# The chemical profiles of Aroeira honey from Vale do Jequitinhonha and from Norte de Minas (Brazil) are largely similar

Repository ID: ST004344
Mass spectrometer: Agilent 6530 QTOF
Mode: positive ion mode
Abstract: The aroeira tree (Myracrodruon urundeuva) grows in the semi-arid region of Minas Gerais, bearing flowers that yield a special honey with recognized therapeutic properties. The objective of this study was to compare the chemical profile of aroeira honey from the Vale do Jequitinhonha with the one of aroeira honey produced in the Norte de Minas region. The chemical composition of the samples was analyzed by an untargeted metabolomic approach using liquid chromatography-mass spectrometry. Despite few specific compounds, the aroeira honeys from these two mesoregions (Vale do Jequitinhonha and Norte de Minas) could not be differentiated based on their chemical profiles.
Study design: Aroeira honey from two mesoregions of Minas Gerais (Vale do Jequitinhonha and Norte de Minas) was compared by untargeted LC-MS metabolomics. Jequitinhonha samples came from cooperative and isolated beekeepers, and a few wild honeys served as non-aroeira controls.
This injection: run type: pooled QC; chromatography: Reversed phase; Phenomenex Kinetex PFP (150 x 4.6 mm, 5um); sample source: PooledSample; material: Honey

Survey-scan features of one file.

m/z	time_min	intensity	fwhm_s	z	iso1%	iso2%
252.828	1.17	2.0e3	2	-	-	-
105.935	1.17	1.4e3	2	-	-	-
414.270	1.17	1.1e3	7	-	-	-
127.039	1.19	1.7e3	10	-	-	-
114.066	1.19	1.3e3	20	-	-	-
203.053	1.20	2.6e3	35	-	-	-
140.955	1.21	1.8e3	6	-	-	-
129.056	1.21	1.4e3	5	-	-	-
107.069	1.21	1.2e3	3	-	-	-
419.316	1.21	1.8e3	16	-	-	-
124.039	1.21	1.0e3	7	-	-	-
273.183	1.22	1.8e3	13	-	-	-
167.034	1.23	2.4e3	11	-	-	-
331.321	1.23	1.1e3	13	-	-	-
391.285	1.27	4.5e3	55	1	36	-
307.109	1.27	1.0e3	4	-	-	-
353.304	1.28	1.0e3	15	-	-	-
124.966	1.31	1.2e3	9	-	-	-
338.342	1.32	1.1e3	10	-	-	-
250.086	1.33	1.8e3	16	-	-	-
152.979	1.34	1.5e3	10	-	-	-
149.063	1.35	1.5e3	5	-	-	-
371.316	1.35	1.5e3	14	-	-	-
128.951	1.36	3.1e3	35	-	-	-
441.802	1.37	1.1e3	22	-	-	-
124.039	1.37	1.1e3	6	-	-	-
109.029	1.38	1.8e3	15	-	-	-
118.086	1.39	2.7e3	35	-	-	-
122.968	1.40	1.6e3	13	-	-	-
218.931	1.40	1.2e3	15	-	-	-
297.239	1.43	1.8e3	13	-	-	-
125.928	1.43	1.3e3	4	-	-	-
122.097	1.43	3.8e3	3	-	-	-
109.945	1.43	1.7e3	4	-	-	-
121.029	1.44	4.4e3	4	-	-	-
279.160	1.44	2.4e3	38	-	-	-
329.174	1.44	1.7e3	5	-	-	-
315.156	1.44	1.4e3	10	-	-	-
124.041	1.44	1.4e3	4	-	-	-
113.060	1.44	1.3e3	3	-	-	-
181.985	1.44	1.1e3	3	-	-	-
338.338	1.44	1.0e3	4	-	-	-
105.034	1.45	1.6e3	8	-	-	-
109.102	1.45	1.5e3	19	-	-	-
132.003	1.45	1.0e3	8	-	-	-
273.185	1.46	1.9e3	12	-	-	-
129.055	1.46	1.4e3	16	-	-	-
179.070	1.49	1.6e3	31	-	-	-
198.930	1.49	1.2e3	6	-	-	-
106.973	1.50	1.5e3	20	-	-	-
109.944	1.52	2.0e3	4	-	-	-
255.269	1.52	1.1e3	11	-	-	-
297.242	1.54	1.2e3	12	-	-	-
273.223	1.54	1.1e3	9	-	-	-
271.265	1.54	1.1e3	5	-	-	-
161.060	1.54	3.5e3	23	-	-	-
111.045	1.54	1.9e3	8	-	-	-
271.204	1.54	1.1e3	14	-	-	-
382.148	1.55	1.8e3	36	-	-	-
371.315	1.55	1.3e3	21	-	-	-
123.117	1.56	1.1e3	12	-	-	-
263.238	1.57	1.0e3	9	-	-	-
121.100	1.58	1.1e3	16	-	-	-
392.288	1.60	1.3e3	33	-	-	-
331.315	1.60	1.2e3	5	-	-	-
429.240	1.60	1.1e3	24	-	-	-
150.112	1.63	1.2e3	9	-	-	-
137.967	1.63	1.1e3	7	-	-	-
119.087	1.64	1.2e3	2	-	-	-
243.941	1.67	1.1e3	26	-	-	-
441.804	1.67	1.0e3	12	-	-	-
141.959	1.69	1.4e3	3	-	-	-
141.002	1.70	1.6e3	31	-	-	-
414.270	1.70	1.4e3	36	-	-	-
100.958	1.73	1.6e3	8	-	-	-
152.979	1.74	2.0e3	8	-	-	-
122.967	1.75	2.3e3	21	-	-	-
104.009	1.75	2.3e3	17	-	-	-
109.944	1.75	1.8e3	4	-	-	-
125.928	1.75	1.6e3	3	-	-	-
122.097	1.75	3.1e3	3	-	-	-
218.933	1.76	1.2e3	12	-	-	-
250.086	1.79	1.4e3	44	-	-	-
168.948	1.79	1.2e3	4	-	-	-
113.060	1.80	1.5e3	4	-	-	-
124.964	1.80	1.1e3	18	-	-	-
193.930	1.82	1.8e3	6	-	-	-
122.055	1.82	1.4e3	10	-	-	-
140.956	1.83	2.9e3	50	-	-	-
179.071	1.83	1.3e3	16	-	-	-
150.112	1.83	1.2e3	7	-	-	-
216.942	1.84	1.1e3	16	-	-	-
122.096	1.86	2.5e3	4	-	-	-
133.066	1.86	1.1e3	8	-	-	-
122.968	1.86	2.2e3	7	-	-	-
273.185	1.86	1.4e3	15	-	-	-
120.907	1.87	1.1e3	7	-	-	-
218.930	1.87	1.0e3	4	-	-	-
234.149	1.88	2.1e3	19	-	-	-
114.066	1.89	1.2e3	16	-	-	-
193.932	1.91	1.3e3	14	-	-	-
244.941	1.92	1.9e3	58	-	-	-
441.801	1.93	1.2e3	16	-	-	-
124.966	1.94	1.3e3	3	-	-	-
175.919	1.95	1.5e3	37	-	-	-
241.944	1.96	2.5e3	63	-	-	-
331.322	1.97	1.3e3	11	-	-	-
154.975	1.97	1.1e3	38	-	-	-
126.967	1.98	1.1e3	7	-	-	-
198.929	1.99	1.3e3	7	-	-	-
218.932	2.00	1.2e3	6	-	-	-
138.964	2.01	3.4e3	52	-	-	-
110.009	2.02	1.3e3	6	-	-	-
110.071	2.02	2.1e3	20	-	-	-
110.976	2.02	1.4e3	3	-	-	-
132.101	2.03	1.4e3	5	-	-	-
111.047	2.03	1.3e3	4	-	-	-
102.128	2.04	1.3e3	3	-	-	-
122.096	2.05	3.4e3	3	-	-	-
109.943	2.05	2.0e3	4	-	-	-
273.184	2.05	1.5e3	8	-	-	-
107.069	2.05	1.3e3	3	-	-	-
125.930	2.05	1.1e3	5	-	-	-
255.266	2.05	1.1e3	3	-	-	-
151.029	2.05	1.0e3	5	-	-	-
121.029	2.06	3.6e3	3	-	-	-
297.240	2.06	1.7e3	10	-	-	-
315.156	2.06	1.1e3	5	-	-	-
161.980	2.08	3.5e3	6	-	-	-
924.012	2.08	1.2e3	9	-	-	-
101.977	2.08	3.5e3	5	-	-	-
234.933	2.08	2.7e3	3	-	-	-
214.915	2.08	2.4e3	4	-	-	-
393.297	2.08	2.2e3	8	1	37	-
174.967	2.08	1.5e3	5	-	-	-
176.962	2.08	1.3e3	3	-	-	-
162.903	2.08	1.1e3	4	-	-	-
148.953	2.08	1.1e3	6	-	-	-
441.298	2.08	1.0e3	6	-	-	-
112.971	2.09	4.1e3	4	-	-	-
108.962	2.09	4.1e3	3	-	-	-
173.935	2.09	3.2e3	3	-	-	-
143.055	2.09	3.2e3	3	-	-	-
116.995	2.09	1.9e3	5	-	-	-
190.910	2.09	1.5e3	3	-	-	-
429.239	2.09	1.4e3	5	-	-	-
128.024	2.09	1.4e3	4	-	-	-
129.021	2.09	1.3e3	4	-	-	-
135.080	2.09	1.3e3	8	-	-	-
102.975	2.09	1.3e3	4	-	-	-
154.967	2.09	1.2e3	3	-	-	-
145.013	2.09	1.2e3	5	-	-	-
194.927	2.09	1.1e3	7	-	-	-
146.960	2.10	3.2e3	5	-	-	-
100.955	2.10	2.7e3	7	-	-	-
181.903	2.10	2.6e3	4	-	-	-
180.901	2.10	2.3e3	4	-	-	-
104.941	2.10	2.0e3	4	-	-	-
236.930	2.10	1.6e3	3	-	-	-
192.935	2.10	1.6e3	5	-	-	-
166.896	2.10	1.5e3	4	-	-	-
175.931	2.10	1.4e3	4	-	-	-
156.960	2.10	1.4e3	5	-	-	-
110.959	2.10	1.3e3	2	-	-	-
172.873	2.11	2.9e3	4	-	-	-
234.936	2.11	2.5e3	4	-	-	-
179.903	2.11	1.7e3	3	-	-	-
168.895	2.11	1.6e3	4	-	-	-
103.944	2.11	1.6e3	5	-	-	-
234.874	2.11	1.5e3	4	-	-	-
180.878	2.11	1.1e3	4	-	-	-
109.028	2.12	1.8e3	6	-	-	-
174.872	2.12	1.5e3	5	-	-	-
110.975	2.12	1.2e3	5	-	-	-
141.959	2.13	1.3e3	24	-	-	-
154.906	2.13	1.3e3	5	-	-	-
218.932	2.13	1.3e3	10	-	-	-
240.942	2.14	2.5e3	63	-	-	-
122.968	2.14	2.1e3	7	-	-	-
112.955	2.14	1.5e3	5	-	-	-
152.904	2.15	2.0e3	6	-	-	-
116.931	2.15	1.5e3	9	-	-	-
141.003	2.15	1.2e3	6	-	-	-
134.941	2.15	1.1e3	8	-	-	-
193.930	2.15	1.0e3	5	-	-	-
382.146	2.16	1.3e3	6	-	-	-
149.061	2.16	1.3e3	3	-	-	-
419.316	2.16	1.1e3	15	1	40	-
118.086	2.17	1.7e3	7	-	-	-
175.918	2.17	1.3e3	4	-	-	-
138.964	2.18	3.4e3	6	-	-	-
110.073	2.18	1.3e3	7	-	-	-
111.044	2.18	1.1e3	8	-	-	-
161.981	2.18	1.0e3	3	-	-	-
381.144	2.18	4.8e3	6	-	-	-
203.053	2.18	1.2e3	5	-	-	-
134.893	2.19	1.8e3	6	-	-	-
125.929	2.19	1.1e3	2	-	-	-
274.140	2.20	2.6e3	3	-	-	-
130.008	2.21	2.2e3	2	-	-	-
457.276	2.22	1.9e3	4	-	-	-
431.242	2.23	1.5e3	6	-	-	-
190.911	2.24	2.8e3	4	-	-	-
510.783	2.24	1.9e3	2	-	-	-
432.766	2.24	1.7e3	2	-	-	-
526.758	2.24	1.7e3	2	-	-	-
258.900	2.24	1.6e3	3	-	-	-
426.820	2.24	1.4e3	2	-	-	-
292.845	2.24	4.5e3	2	-	-	-
124.923	2.24	4.2e3	3	-	-	-
280.819	2.24	4.0e3	3	-	-	-
336.844	2.24	3.7e3	4	-	-	-
282.816	2.24	2.6e3	3	-	-	-
208.884	2.24	1.7e3	3	-	-	-
358.835	2.24	1.2e3	2	-	-	-
214.850	2.25	1.3e3	4	-	-	-
116.890	2.25	1.1e3	3	-	-	-
369.277	2.27	1.3e3	6	-	-	-
961.965	2.27	1.1e3	5	-	-	-
409.271	2.28	2.8e3	6	-	-	-
202.069	2.29	2.9e3	3	-	-	-
126.055	2.29	1.5e3	3	-	-	-
246.095	2.29	3.4e3	2	-	-	-
175.118	2.29	3.1e3	2	-	-	-
130.086	2.29	1.4e3	5	-	-	-
168.076	2.29	1.4e3	5	-	-	-
113.964	2.29	1.3e3	7	-	-	-
315.060	2.29	1.3e3	5	-	-	-
288.109	2.30	4.4e3	4	-	-	-
116.976	2.30	4.2e3	8	-	-	-
176.092	2.30	4.2e3	3	-	-	-
156.076	2.30	3.8e3	9	-	-	-
340.113	2.30	1.9e3	3	-	-	-
244.942	2.30	1.8e3	8	-	-	-
356.087	2.30	1.8e3	3	-	-	-
349.157	2.30	1.4e3	4	-	-	-
312.130	2.31	4.1e3	3	1	13	-
190.098	2.31	2.8e3	4	-	-	-
112.955	2.31	1.4e3	7	-	-	-
200.090	2.31	1.3e3	5	-	-	-
256.130	2.32	4.6e3	5	1	12	-
118.920	2.32	4.2e3	5	-	-	-
128.952	2.32	2.4e3	7	-	-	-
240.943	2.32	2.3e3	10	-	-	-
386.167	2.32	2.0e3	3	-	-	-
152.904	2.32	1.8e3	7	-	-	-
125.034	2.32	1.8e3	6	-	-	-
189.160	2.32	1.5e3	4	-	-	-
166.959	2.32	1.4e3	6	-	-	-
124.088	2.32	1.3e3	4	-	-	-
133.927	2.32	1.3e3	5	-	-	-
193.928	2.32	1.0e3	5	-	-	-
121.051	2.33	4.6e3	6	-	-	-
131.930	2.33	2.3e3	6	-	-	-
138.964	2.33	2.3e3	7	-	-	-
170.081	2.33	1.5e3	10	-	-	-
140.958	2.33	1.4e3	3	-	-	-
116.930	2.33	1.3e3	5	-	-	-
120.953	2.34	2.2e3	5	-	-	-
118.086	2.34	2.1e3	8	-	-	-
390.188	2.35	1.2e3	5	-	-	-
272.120	2.35	1.0e3	6	-	-	-
301.016	2.35	3.1e3	4	-	-	-
220.114	2.35	3.0e3	3	-	-	-
249.046	2.35	2.6e3	3	-	-	-
280.996	2.35	2.6e3	3	-	-	-
152.071	2.35	2.0e3	5	-	-	-
225.037	2.35	2.0e3	3	-	-	-
334.091	2.35	1.4e3	6	-	-	-
462.170	2.35	1.4e3	10	-	-	-
445.088	2.36	4.6e3	2	-	-	-
251.035	2.36	3.2e3	3	-	-	-
229.118	2.36	3.0e3	3	-	-	-
132.102	2.36	2.0e3	3	-	-	-
231.097	2.36	1.6e3	5	-	-	-
351.212	2.36	1.5e3	4	-	-	-
360.176	2.36	1.4e3	5	-	-	-
104.009	2.36	1.3e3	7	-	-	-
141.004	2.36	1.1e3	6	-	-	-
279.040	2.37	4.5e3	3	-	-	-
150.112	2.37	3.1e3	3	-	-	-
415.055	2.37	3.0e3	3	-	-	-
316.994	2.37	2.9e3	4	-	-	-
169.008	2.37	2.9e3	5	-	-	-
274.091	2.37	2.5e3	5	-	-	-
404.097	2.37	2.0e3	4	-	-	-
192.052	2.37	1.9e3	3	-	-	-
230.103	2.37	1.4e3	4	-	-	-
254.996	2.37	1.3e3	3	-	-	-
405.097	2.37	1.3e3	3	-	-	-
356.154	2.37	1.2e3	3	-	-	-
380.152	2.37	1.0e3	5	-	-	-
337.172	2.38	4.1e3	7	-	-	-
451.032	2.38	4.0e3	4	1	19	42
338.145	2.38	3.9e3	6	-	-	-
497.057	2.38	3.7e3	3	-	-	-
348.127	2.38	3.6e3	5	1	38	-
437.056	2.38	3.2e3	2	-	-	-
413.267	2.38	3.1e3	8	1	26	-
272.965	2.38	3.1e3	4	-	-	-
273.109	2.38	2.5e3	6	-	-	-
471.184	2.38	2.4e3	3	-	-	-
111.056	2.38	2.3e3	7	-	-	-
332.968	2.38	2.2e3	5	-	-	-
124.085	2.38	2.2e3	4	-	-	-
320.137	2.38	2.1e3	8	-	-	-
388.119	2.38	2.0e3	4	-	-	-
116.071	2.38	2.0e3	7	-	-	-
314.136	2.38	1.9e3	4	-	-	-
398.164	2.38	1.9e3	4	-	-	-
368.154	2.38	1.9e3	8	-	-	-
189.014	2.38	1.7e3	2	-	-	-
442.189	2.38	1.5e3	2	-	-	-
208.036	2.38	1.4e3	3	-	-	-
524.135	2.38	1.4e3	3	-	-	-
236.990	2.38	1.4e3	4	-	-	-
130.991	2.38	1.3e3	2	-	-	-
239.120	2.38	1.2e3	2	-	-	-
253.107	2.38	1.2e3	5	-	-	-
330.116	2.38	1.2e3	4	-	-	-
261.110	2.38	1.2e3	6	-	-	-
418.132	2.38	1.1e3	4	-	-	-
419.081	2.38	1.1e3	3	-	-	-
325.072	2.39	4.9e3	3	-	-	-
363.175	2.39	4.8e3	3	-	-	-
428.177	2.39	4.4e3	4	-	-	-
187.017	2.39	4.2e3	4	-	-	-
319.135	2.39	4.1e3	5	-	-	-
241.082	2.39	3.8e3	2	-	-	-
229.029	2.39	3.5e3	3	-	-	-
174.076	2.39	3.4e3	4	-	-	-
405.050	2.39	3.0e3	4	-	-	-
458.186	2.39	2.8e3	5	-	-	-
440.176	2.39	2.7e3	3	-	-	-
205.029	2.39	2.5e3	2	-	-	-
508.164	2.39	2.5e3	2	-	-	-
252.140	2.39	2.5e3	4	-	-	-
126.948	2.39	2.3e3	5	-	-	-
161.063	2.39	2.2e3	2	-	-	-
218.103	2.39	2.2e3	7	-	-	-
110.013	2.39	2.1e3	6	-	-	-
488.196	2.39	2.1e3	4	-	-	-
302.140	2.39	2.0e3	5	-	-	-
470.187	2.39	2.0e3	5	-	-	-
412.181	2.39	2.0e3	3	-	-	-
122.096	2.39	1.8e3	3	-	-	-
410.165	2.39	1.8e3	3	-	-	-
114.092	2.39	1.7e3	3	-	-	-
277.048	2.39	1.6e3	3	-	-	-
387.041	2.39	1.4e3	5	-	-	-
481.079	2.39	1.4e3	3	-	-	-
399.084	2.39	1.3e3	5	-	-	-
112.040	2.39	1.3e3	3	-	-	-
597.110	2.39	1.2e3	2	-	-	-
394.172	2.39	1.2e3	3	-	-	-
279.157	2.39	1.1e3	4	-	-	-
234.990	2.40	4.8e3	3	-	-	-
161.028	2.40	4.8e3	5	-	-	-
307.061	2.40	4.6e3	3	-	-	-
186.969	2.40	4.6e3	3	-	-	-
219.047	2.40	4.6e3	4	-	-	-
290.123	2.40	4.4e3	5	-	-	-
381.144	2.40	4.3e3	8	-	-	-
414.162	2.40	4.1e3	4	-	-	-
216.978	2.40	4.1e3	6	-	-	-
202.106	2.40	3.0e3	3	-	-	-
307.011	2.40	2.3e3	3	-	-	-
176.968	2.40	2.2e3	3	-	-	-
449.001	2.40	2.2e3	4	-	-	-
140.023	2.40	2.2e3	4	-	-	-
379.065	2.40	2.1e3	2	-	-	-
140.986	2.40	2.0e3	8	-	-	-
316.103	2.40	2.0e3	3	-	-	-
172.060	2.40	1.7e3	6	-	-	-
171.023	2.40	1.6e3	3	-	-	-
236.107	2.40	1.5e3	4	-	-	-
285.005	2.40	1.3e3	3	-	-	-
156.959	2.40	1.2e3	3	-	-	-
350.147	2.40	1.1e3	7	-	-	-
263.069	2.40	4.2e3	2	-	-	-
397.072	2.40	4.2e3	4	-	-	-
220.082	2.40	3.4e3	5	-	-	-
216.980	2.40	3.1e3	9	-	-	-
396.149	2.40	2.4e3	5	-	-	-
201.045	2.40	2.3e3	3	-	-	-
268.102	2.40	2.3e3	4	-	-	-
264.077	2.40	2.3e3	7	-	-	-
126.023	2.40	1.9e3	2	-	-	-
183.050	2.40	1.9e3	4	-	-	-
152.024	2.40	1.8e3	6	-	-	-
198.970	2.40	1.7e3	8	-	-	-
433.019	2.40	1.5e3	5	-	-	-
126.970	2.40	1.4e3	8	-	-	-
258.098	2.40	1.1e3	7	-	-	-
704.211	2.41	4.8e3	2	2	62	-
187.079	2.41	4.7e3	3	-	-	-
363.603	2.41	4.6e3	2	-	-	-
191.541	2.41	4.6e3	8	-	-	-
397.046	2.41	4.6e3	4	-	-	-
776.234	2.41	4.4e3	3	-	-	-
